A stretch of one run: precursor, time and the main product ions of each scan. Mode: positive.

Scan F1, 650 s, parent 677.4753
269.228 7
271.223 6
277.253 11
287.234 22
289.216 10
301.215 56
302.220 10
303.228 9
305.246 100
306.249 15
307.224 10
319.226 99
320.226 20
321.228 13
323.257 35
323.332 6
324.259 8
337.240 33

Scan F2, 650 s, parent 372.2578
95.085 6
107.082 10
109.102 6
147.115 8
149.135 10
159.116 7
161.130 6
217.150 7
255.208 28
265.187 13
273.224 21
274.221 7
283.205 28
291.230 10
301.216 100
302.215 24
319.228 33
320.233 7

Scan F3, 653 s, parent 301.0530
95.089 9
105.033 9
107.083 9
121.098 8
147.115 12
148.985 11
153.018 35
159.116 14
166.998 12
171.112 8
223.039 100
224.044 19
225.052 14
255.065 95
256.068 21
269.044 37
283.059 66
284.054 9

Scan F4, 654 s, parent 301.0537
93.070 9
105.034 7
107.085 7
123.004 8
148.987 9
153.018 33
166.996 10
181.015 7
223.039 100
224.046 16
225.055 17
241.044 17
251.031 7
255.066 95
256.065 17
269.044 36
283.057 44
284.067 9

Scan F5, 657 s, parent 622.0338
306.053 21
320.037 16
323.049 100
339.052 16
443.092 17
471.036 23
479.056 25
480.558 25

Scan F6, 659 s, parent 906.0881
283.112 3
472.066 4
620.083 7
621.035 20
621.148 6
622.055 100
622.297 3
623.053 60
624.063 19
625.056 7

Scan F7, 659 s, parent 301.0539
105.033 8
137.022 7
148.986 10
153.018 38
166.997 9
181.012 8
223.038 100
224.042 13
225.053 18
241.046 11
242.056 7
251.033 7
255.064 88
256.068 14
269.044 34
270.049 6
283.059 61
284.065 11

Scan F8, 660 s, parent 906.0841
285.097 3
330.181 5
621.047 31
621.129 12
621.233 5
622.052 100
622.273 5
623.058 69
623.219 7
624.044 8
624.090 10
624.169 4
625.069 5
625.153 6
871.307 3

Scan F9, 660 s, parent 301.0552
105.033 9
137.024 6
148.985 9
153.018 35
166.996 12
181.013 6
223.039 95
224.041 15
225.055 17
241.049 14
242.054 7
251.033 7
255.064 100
256.067 17
269.045 34
270.047 6
283.059 58
284.063 11

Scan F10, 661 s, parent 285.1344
168.005 6
253.050 3
270.051 100
271.055 15

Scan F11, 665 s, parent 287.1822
137.062 3
168.004 7
253.045 3
270.053 49
271.053 43
272.057 7
285.074 100

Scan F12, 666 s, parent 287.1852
168.005 7
270.051 58
271.055 39
272.056 5
285.075 100

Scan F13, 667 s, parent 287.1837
168.005 4
253.041 4
270.054 43
271.053 37
272.058 7
285.075 100

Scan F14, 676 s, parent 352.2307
81.068 35
93.069 40
95.086 43
105.070 33
107.084 54
109.100 36
119.085 49
121.100 35
131.084 33
133.101 64
147.117 37
151.108 32
161.132 39
171.117 33
253.193 100
271.206 76
281.184 53
299.198 75

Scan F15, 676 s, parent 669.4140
95.085 4
133.099 6
151.110 7
161.131 4
253.193 15
255.208 4
271.207 18
272.206 7
281.188 10
299.199 100
300.203 20
317.207 37
318.213 9

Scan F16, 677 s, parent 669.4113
151.109 3
253.195 15
254.204 4
271.205 20
272.213 3
281.188 12
299.199 100
300.203 19
317.208 39
318.212 8

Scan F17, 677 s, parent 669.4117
119.085 5
133.100 5
145.104 4
149.117 3
151.113 6
225.159 3
243.212 3
253.197 7
254.198 3
255.209 3
271.206 33
272.207 6
281.184 12
299.197 100
300.206 28
317.212 41
318.214 10

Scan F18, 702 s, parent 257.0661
103.055 14
107.048 5
131.048 40
153.017 80
154.026 5
255.064 100

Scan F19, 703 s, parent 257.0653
103.053 15
107.048 4
131.049 38
132.052 4
153.018 100
154.021 6
255.063 27

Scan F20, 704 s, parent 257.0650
103.054 15
131.049 41
132.052 3
151.037 3
153.017 100
154.020 6
255.063 10

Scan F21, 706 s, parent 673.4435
255.211 8
265.191 4
273.220 5
283.204 17
284.208 4
301.215 100
302.218 20
319.226 44
320.227 10

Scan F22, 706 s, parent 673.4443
255.210 6
265.197 3
273.220 5
283.204 17
284.209 3
301.215 100
302.219 21
319.225 47
320.229 10

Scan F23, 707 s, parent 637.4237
93.070 4
95.086 7
109.099 7
135.115 6
145.101 7
161.093 4
161.132 4
163.144 4
245.153 5
255.211 16
265.194 8
273.217 10
283.205 28
284.211 6
301.215 100
302.217 26
319.225 29
320.228 4

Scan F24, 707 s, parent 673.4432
255.211 7
265.194 3
273.220 6
283.204 19
284.207 4
301.215 100
302.219 21
319.225 46
320.228 10

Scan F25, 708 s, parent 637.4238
95.085 4
109.104 5
145.099 4
161.129 3
173.130 4
193.118 3
245.150 4
255.209 12
256.213 3
265.194 4
273.220 11
283.205 26
284.214 6
301.215 100
302.217 19
319.226 24
320.229 7

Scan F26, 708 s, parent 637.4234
95.088 5
109.099 5
121.102 4
135.117 4
145.102 4
159.116 5
161.131 4
213.162 4
245.152 4
255.211 14
265.193 4
273.221 9
283.205 28
284.207 8
301.214 100
302.217 26
319.226 22
320.229 6

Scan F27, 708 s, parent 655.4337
95.089 3
123.114 3
145.101 3
161.132 3
245.157 4
255.208 9
265.191 6
273.217 7
283.204 20
284.207 4
301.215 100
302.218 20
303.225 4
319.226 35
320.235 7

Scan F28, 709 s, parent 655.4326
95.083 3
245.151 5
255.207 10
265.194 4
273.217 5
283.203 26
284.218 4
301.215 100
302.220 25
303.232 4
319.222 29
320.233 6

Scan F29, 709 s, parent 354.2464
81.069 30
93.068 31
95.085 45
107.086 44
109.100 42
119.087 37
121.100 33
133.103 31
135.118 43
145.101 26
147.116 37
159.117 31
161.129 30
199.148 32
213.163 23
255.208 50
283.205 45
301.215 100

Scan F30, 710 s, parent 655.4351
109.101 3
135.114 4
161.131 3
207.135 3
245.148 5
255.209 12
265.196 8
273.219 6
283.206 22
284.207 6
301.216 100
302.215 17
303.228 7
319.225 33
320.230 12

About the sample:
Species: Eremophila cryptothrix
Acquired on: micrOTOF-Q II
Material: leaf extract
Setting: eremean
Phylogenetic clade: h11
Title: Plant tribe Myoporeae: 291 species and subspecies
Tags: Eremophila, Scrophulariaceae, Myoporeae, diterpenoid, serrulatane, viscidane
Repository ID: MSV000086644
